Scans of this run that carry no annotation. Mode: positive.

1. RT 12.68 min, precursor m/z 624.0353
{"data": [[331.9539, 29], [351.9569, 27], [393.9672, 48], [413.9759, 31], [415.9727, 26], [455.9855, 29], [475.9912, 38], [477.9907, 74], [540.0063, 137], [541.0071, 21], [558.0169, 43], [622.0291, 999], [624.0346, 38]]}

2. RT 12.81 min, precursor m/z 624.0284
{"data": [[331.9528, 27], [351.9606, 20], [393.9705, 44], [413.9747, 24], [415.9710, 33], [455.9871, 34], [475.9917, 31], [477.9884, 62], [540.0060, 112], [541.0095, 20], [558.0143, 37], [622.0291, 999], [624.0333, 24]]}

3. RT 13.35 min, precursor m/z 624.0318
{"data": [[351.9619, 22], [393.9694, 45], [413.9756, 26], [415.9739, 25], [455.9888, 35], [475.9889, 29], [477.9902, 59], [540.0056, 170], [541.0084, 24], [558.0201, 60], [622.0298, 999], [624.0289, 34]]}

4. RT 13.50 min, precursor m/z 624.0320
{"data": [[267.9410, 21], [331.9510, 31], [393.9682, 31], [413.9749, 24], [415.9704, 28], [455.9864, 40], [475.9911, 51], [477.9879, 57], [540.0040, 148], [558.0201, 51], [559.0163, 24], [622.0286, 999]]}

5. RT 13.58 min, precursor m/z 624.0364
{"data": [[331.9534, 29], [351.9596, 24], [393.9683, 49], [415.9661, 24], [455.9853, 27], [475.9915, 24], [477.9846, 39], [540.0068, 114], [541.0135, 21], [558.0140, 71], [622.0278, 999], [624.0302, 48]]}

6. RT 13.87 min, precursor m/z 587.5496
{"data": [[196.8624, 37], [201.8613, 66], [212.1167, 38], [213.2167, 59], [216.9228, 53], [219.9824, 37], [223.9615, 72], [226.9498, 48], [280.9600, 64], [284.8116, 50], [286.9697, 37], [306.0938, 38], [319.0057, 64], [346.7925, 37], [352.8038, 40], [380.8179, 42], [419.2097, 50], [422.9014, 46], [484.9625, 65], [571.4185, 52], [585.5148, 39], [587.5484, 999]]}

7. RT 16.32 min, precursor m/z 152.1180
{"data": [[95.0593, 687], [96.0455, 328], [96.0815, 421], [97.0859, 382], [98.0866, 507], [105.0459, 367], [107.0764, 468], [108.0727, 476], [109.0757, 819], [110.0829, 546], [111.0543, 507], [111.0908, 421], [120.0812, 445], [122.0812, 554], [123.0762, 343], [123.0919, 367], [134.1012, 390], [135.0539, 359], [135.0916, 476], [136.0758, 336], [150.1025, 741], [152.1197, 999]]}

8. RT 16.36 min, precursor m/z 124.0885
{"data": [[106.0433, 73], [106.0659, 75], [107.0605, 472], [108.0677, 53], [108.0822, 77], [109.0717, 93], [121.0760, 51], [121.0935, 80], [124.0886, 999]]}

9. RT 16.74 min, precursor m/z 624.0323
{"data": [[393.9699, 27], [415.9705, 25], [455.9861, 23], [475.9932, 34], [477.9876, 48], [540.0046, 128], [541.0093, 21], [558.0162, 52], [622.0289, 999], [624.0333, 29]]}

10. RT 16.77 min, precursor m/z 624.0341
{"data": [[393.9708, 33], [413.9774, 20], [455.9867, 26], [475.9936, 30], [477.9895, 51], [540.0060, 140], [541.0075, 21], [558.0160, 54], [622.0303, 999], [624.0350, 34]]}

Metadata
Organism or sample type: Homo sapiens
Instrument: maXis
Run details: method: organic extract, maXis; material: gastrointestinal mucosal biopsy or stool
Project: Human dataset
Tags: Human, Gastrointestinal tract
